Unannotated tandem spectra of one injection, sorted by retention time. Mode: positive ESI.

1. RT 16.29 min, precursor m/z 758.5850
758.5889; 999 / 236.1326; 54 / 282.0596; 46 / 434.9601; 29 / 281.0493; 18 / 730.4265; 17 / 195.0082; 15 / 282.0483; 15 / 413.1842; 15 / 742.9794; 15.

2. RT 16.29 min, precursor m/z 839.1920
839.1960; 999 / 795.5440; 110 / 439.1501; 106 / 349.2438; 78 / 765.4334; 67 / 175.1325; 63 / 331.2208; 53 / 634.2504; 51 / 612.9149; 49 / 778.6229; 49.

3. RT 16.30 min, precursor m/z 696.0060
696.0053; 999 / 159.0072; 84 / 360.8513; 81 / 631.8776; 81 / 650.9199; 81 / 647.4758; 63 / 243.9457; 61 / 177.0957; 58 / 269.1289; 58 / 651.5759; 58.

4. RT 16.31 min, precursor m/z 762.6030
762.6087; 999 / 575.8896; 615 / 299.9565; 289 / 266.1418; 242 / 643.3048; 233 / 652.4775; 223 / 547.3820; 214 / 550.3443; 205 / 433.0803; 196 / 604.5103; 196.

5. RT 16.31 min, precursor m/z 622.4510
409.1884; 999 / 402.9054; 942 / 587.5156; 913 / 473.7179; 828 / 123.0389; 599 / 567.3804; 599 / 359.2741; 571 / 516.2052; 571 / 317.1370; 514.

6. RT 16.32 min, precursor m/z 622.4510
477.3411; 999 / 255.0219; 726 / 611.2897; 545 / 419.2119; 490 / 81.0310; 436 / 290.8277; 400 / 283.1239; 363 / 297.0813; 345 / 577.3791; 345 / 432.9597; 327.

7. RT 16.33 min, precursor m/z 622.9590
622.9678; 999 / 259.1310; 79 / 273.1424; 72 / 582.4711; 61 / 109.0790; 56 / 366.2319; 56 / 59.0611; 54 / 366.9781; 51 / 486.9886; 51.

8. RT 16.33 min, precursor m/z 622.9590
368.2325; 999 / 231.1025; 758 / 189.0464; 723 / 568.2562; 723 / 453.1725; 689 / 512.4268; 689 / 470.9509; 654 / 421.2895; 620.

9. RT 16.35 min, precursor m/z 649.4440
649.4446; 999 / 239.1521; 147 / 504.1383; 83 / 568.9871; 69 / 245.1105; 66 / 245.9899; 64 / 224.0421; 58 / 331.0616; 58 / 475.3308; 55 / 606.7280; 55.

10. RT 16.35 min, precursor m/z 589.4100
253.0494; 999 / 325.3245; 424 / 267.0610; 363 / 216.0582; 303 / 334.9390; 303 / 173.0169; 273 / 436.9878; 273.

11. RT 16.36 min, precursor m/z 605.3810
321.1921; 999 / 317.1770; 403 / 395.7184; 373 / 133.0813; 328 / 175.0357; 283 / 162.9954; 268 / 269.0413; 268 / 546.4983; 268.

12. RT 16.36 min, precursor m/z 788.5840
788.5870; 999 / 591.5510; 92 / 731.1680; 72 / 493.3833; 52 / 483.1203; 46 / 243.9341; 44 / 622.9633; 41 / 627.4442; 41 / 639.6393; 41 / 371.1013; 39.

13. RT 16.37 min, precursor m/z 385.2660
385.2615; 999 / 301.1590; 519 / 251.0493; 346 / 339.1783; 317 / 133.0698; 303 / 265.0459; 303 / 279.1656; 303 / 295.0517; 288 / 273.1320; 274 / 232.1001; 259.

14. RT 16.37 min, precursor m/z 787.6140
787.6046; 999 / 301.1739; 124 / 624.5430; 106 / 728.6801; 103 / 231.0681; 78 / 216.1606; 75 / 312.0092; 68 / 460.3172; 62 / 568.0281; 62 / 117.0909; 59.

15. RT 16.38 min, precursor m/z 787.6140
787.6180; 999 / 409.1208; 77 / 703.5314; 71 / 733.5085; 68 / 687.5908; 62 / 727.6693; 62 / 224.0852; 60 / 312.2628; 60 / 487.3271; 60 / 651.2399; 60.

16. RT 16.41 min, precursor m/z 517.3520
349.1997; 999 / 433.2471; 837 / 489.3102; 674 / 307.2146; 627 / 463.2439; 604 / 281.0592; 581 / 355.1107; 465 / 333.0939; 442 / 429.2062; 442 / 471.3153; 442.

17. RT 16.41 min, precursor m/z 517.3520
472.3081; 999 / 161.0167; 769 / 217.0738; 769 / 255.0768; 730 / 100.1156; 692 / 349.1899; 692.

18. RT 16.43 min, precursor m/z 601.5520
519.9686; 999 / 133.0919; 749 / 416.2379; 749 / 308.1077; 714 / 553.4055; 714 / 300.8173; 678.

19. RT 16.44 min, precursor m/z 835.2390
358.0669; 999 / 835.2444; 577 / 356.0691; 541 / 355.0766; 496 / 357.0736; 402 / 418.0451; 360 / 221.0806; 280 / 357.0591; 215 / 221.0946; 209 / 281.0578; 209.

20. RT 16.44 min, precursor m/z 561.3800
219.1079; 999 / 133.9928; 575 / 452.8832; 424 / 321.0323; 394 / 327.1511; 394 / 439.8094; 378 / 259.0912; 363 / 293.0356; 363 / 548.2663; 333 / 341.2186; 318.

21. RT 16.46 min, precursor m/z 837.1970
837.1863; 999 / 356.0811; 138 / 480.8511; 110 / 626.9131; 50 / 359.0659; 49 / 423.2755; 49 / 321.6984; 37 / 221.0880; 36 / 282.0544; 36 / 285.0582; 33.

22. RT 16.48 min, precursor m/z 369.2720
90.9797; 999 / 96.9300; 691 / 107.9647; 544 / 209.1155; 529 / 324.3347; 382 / 123.1154; 323 / 80.9498; 308 / 94.0358; 308 / 288.1015; 308 / 95.0793; 294.

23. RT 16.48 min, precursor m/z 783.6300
783.6399; 999 / 762.2219; 203 / 610.4159; 164 / 534.9130; 102 / 221.0772; 78 / 490.8588; 65 / 590.6200; 62 / 620.8822; 60 / 147.0047; 57 / 243.9451; 57.

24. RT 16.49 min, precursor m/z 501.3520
187.0028; 999 / 231.1004; 856 / 267.0276; 785 / 333.1188; 749 / 135.0816; 713 / 205.0423; 678 / 228.9546; 678 / 256.9580; 642.

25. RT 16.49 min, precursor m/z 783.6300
783.6353; 999 / 591.9634; 40 / 709.4022; 32 / 645.9372; 30 / 566.8513; 29 / 576.3747; 29 / 226.9529; 27 / 611.3597; 27 / 742.5703; 27 / 467.0095; 26.

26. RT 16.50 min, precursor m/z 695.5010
539.8681; 999 / 683.6539; 766 / 339.0468; 753 / 638.4817; 506 / 449.1231; 438 / 459.8433; 410 / 654.3881; 356 / 567.3959; 342 / 367.0329; 328 / 651.4750; 328.

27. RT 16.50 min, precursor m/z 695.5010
655.4841; 999 / 687.4558; 909 / 479.2036; 818 / 534.6924; 659 / 303.1851; 568 / 514.0814; 522 / 667.4998; 477 / 540.0034; 454 / 226.9498; 431 / 243.1392; 431.

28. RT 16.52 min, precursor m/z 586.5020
382.0884; 999 / 315.2033; 966 / 257.0404; 806 / 259.1283; 741 / 360.9814; 644 / 309.0427; 580.

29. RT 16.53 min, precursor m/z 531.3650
261.1432; 999 / 90.9773; 743 / 175.0383; 615 / 192.0625; 615 / 243.9407; 589 / 326.9622; 589 / 514.3648; 563 / 107.9686; 538 / 483.3248; 538 / 106.9495; 512.

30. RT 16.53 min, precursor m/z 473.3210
218.0971; 999 / 158.9712; 894 / 391.4585; 684 / 218.9265; 421 / 287.0687; 421 / 268.9487; 403 / 390.9749; 386 / 225.0470; 368 / 202.0828; 351 / 133.9809; 333.

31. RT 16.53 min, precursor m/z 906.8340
430.9142; 999 / 566.8958; 398 / 498.9129; 354 / 362.9410; 289 / 634.8916; 212 / 702.8735; 201 / 635.8827; 189 / 355.0779; 182 / 651.8749; 182 / 702.8408; 142.

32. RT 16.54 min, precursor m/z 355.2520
90.9793; 999 / 220.9343; 476 / 268.0508; 199 / 197.8993; 145 / 220.9435; 112 / 188.8971; 106 / 123.0854; 92 / 158.8898; 75 / 160.9129; 75 / 228.1113; 69.

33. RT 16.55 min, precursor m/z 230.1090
148.0873; 999 / 149.0705; 132 / 189.1151; 129 / 107.0593; 95 / 172.0883; 81 / 131.0607; 66 / 190.0997; 62 / 149.0831; 43 / 104.0519; 33 / 121.0707; 33.

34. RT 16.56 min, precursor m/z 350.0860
268.0620; 999 / 227.0365; 116 / 269.0675; 101 / 211.0055; 96 / 210.0103; 69.

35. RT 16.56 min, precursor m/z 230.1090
148.0869; 999 / 189.1142; 136 / 102.9543; 105 / 102.9304; 97 / 149.0740; 89 / 172.0871; 82 / 107.0614; 75 / 149.0879; 63 / 190.1218; 45 / 124.0865; 42.

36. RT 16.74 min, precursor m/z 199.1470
96.9635; 999 / 72.9373; 857 / 117.9336; 622 / 116.9785; 535 / 116.9281; 341 / 89.9377; 335 / 72.9865; 330 / 140.9563; 286 / 117.9448; 266 / 89.9451; 240.

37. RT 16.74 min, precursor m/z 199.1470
96.9610; 999 / 116.9775; 781 / 116.9275; 678 / 72.9359; 649 / 117.9342; 587 / 117.9410; 458 / 89.9399; 440 / 72.9429; 360 / 72.9875; 259 / 96.9669; 240.

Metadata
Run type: blank
Title: CoverCrop RootExudates LCMS/MS DDA
Tags: cover crops
